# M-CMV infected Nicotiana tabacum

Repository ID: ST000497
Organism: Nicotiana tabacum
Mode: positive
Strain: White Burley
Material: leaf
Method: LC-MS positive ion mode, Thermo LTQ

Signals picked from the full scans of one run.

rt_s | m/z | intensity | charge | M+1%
363 | 633.9 | 1.5e4 | - | -
363 | 181.0 | 4.0e4 | - | -
363 | 707.8 | 3.5e4 | - | -
363 | 979.6 | 3.2e4 | - | -
363 | 658.5 | 3.0e4 | - | -
363 | 864.8 | 3.0e4 | - | -
363 | 822.7 | 2.1e4 | - | -
363 | 835.9 | 2.1e4 | - | -
363 | 841.3 | 2.1e4 | - | -
363 | 744.8 | 1.8e4 | - | -
363 | 603.6 | 1.6e4 | - | -
363 | 899.6 | 1.6e4 | - | -
364 | 703.6 | 5.2e4 | 1 | 46
364 | 919.7 | 5.1e4 | 1 | 67
364 | 656.6 | 3.0e4 | - | -
364 | 838.3 | 2.4e4 | - | -
364 | 648.6 | 2.3e4 | - | -
364 | 303.6 | 2.1e4 | - | -
364 | 893.7 | 2.0e4 | - | -
364 | 402.3 | 1.9e4 | - | -
364 | 847.7 | 1.8e4 | - | -
364 | 602.5 | 1.8e4 | - | -
364 | 999.7 | 1.5e4 | - | -
364 | 919.9 | 5.8e4 | 1 | 59
364 | 904.8 | 4.9e4 | - | -
364 | 916.6 | 4.9e4 | 1 | 86
364 | 889.8 | 4.4e4 | - | -
364 | 831.6 | 3.8e4 | - | -
364 | 640.6 | 3.3e4 | - | -
364 | 200.9 | 2.6e4 | - | -
364 | 834.4 | 2.6e4 | - | -
364 | 638.3 | 2.3e4 | - | -
364 | 641.6 | 2.3e4 | - | -
364 | 945.8 | 1.9e4 | - | -
364 | 674.5 | 1.9e4 | - | -
364 | 649.6 | 1.9e4 | 1 | 61
364 | 896.5 | 1.8e4 | - | -
364 | 858.9 | 1.6e4 | - | -
364 | 671.5 | 1.5e4 | - | -
364 | 974.0 | 1.5e4 | - | -
365 | 336.4 | 4.5e4 | 1 | 36
365 | 375.6 | 4.1e4 | - | -
365 | 765.8 | 3.3e4 | - | -
365 | 820.9 | 3.0e4 | - | -
365 | 811.9 | 2.8e4 | - | -
365 | 821.9 | 2.7e4 | - | -
365 | 853.9 | 2.5e4 | - | -
365 | 865.9 | 2.4e4 | - | -
365 | 407.6 | 2.3e4 | - | -
365 | 462.4 | 2.2e4 | - | -
365 | 837.8 | 2.2e4 | - | -
365 | 902.8 | 2.1e4 | - | -
365 | 898.2 | 2.0e4 | - | -
365 | 963.9 | 1.9e4 | - | -
365 | 861.7 | 1.9e4 | - | -
365 | 518.4 | 1.8e4 | - | -
365 | 892.6 | 1.6e4 | - | -
365 | 743.5 | 1.5e4 | - | -
365 | 748.0 | 1.5e4 | - | -
365 | 952.9 | 7.8e4 | 1 | 63
365 | 829.8 | 6.0e4 | 1 | 61
365 | 970.0 | 5.8e4 | 1 | 53
365 | 998.0 | 5.2e4 | 1 | 49
365 | 929.9 | 5.2e4 | 1 | 35
365 | 876.8 | 5.1e4 | 1 | 70
365 | 915.9 | 3.9e4 | - | -
365 | 850.0 | 3.8e4 | - | -
365 | 907.8 | 3.7e4 | 1 | 61
365 | 921.9 | 3.5e4 | 1 | 55
365 | 854.8 | 3.1e4 | - | -
365 | 851.8 | 2.9e4 | - | -
365 | 766.9 | 2.8e4 | 1 | 61
365 | 977.8 | 2.8e4 | 1 | 77
365 | 938.1 | 2.8e4 | - | -
365 | 984.0 | 2.7e4 | - | -
365 | 886.8 | 2.7e4 | - | -
365 | 824.8 | 2.6e4 | - | -
365 | 993.8 | 2.6e4 | - | -
365 | 852.8 | 2.6e4 | - | -
365 | 918.7 | 2.5e4 | - | -
365 | 835.3 | 2.4e4 | - | -
365 | 618.7 | 2.4e4 | - | -
365 | 785.7 | 2.3e4 | - | -
365 | 635.6 | 2.2e4 | - | -
365 | 643.9 | 2.2e4 | - | -
365 | 979.8 | 2.2e4 | - | -
365 | 763.9 | 2.0e4 | - | -
365 | 925.7 | 2.0e4 | 1 | 85
365 | 859.9 | 2.0e4 | 1 | 85
365 | 760.6 | 1.9e4 | 1 | 74
365 | 752.7 | 1.9e4 | - | -
365 | 986.2 | 1.8e4 | - | -
365 | 712.7 | 1.7e4 | - | -
365 | 997.2 | 1.7e4 | - | -
365 | 989.5 | 1.7e4 | - | -
365 | 897.0 | 1.6e4 | - | -
365 | 996.1 | 1.6e4 | - | -
365 | 830.2 | 8.1e4 | - | -
365 | 817.8 | 8.0e4 | 1 | 45
365 | 628.4 | 5.2e4 | - | -
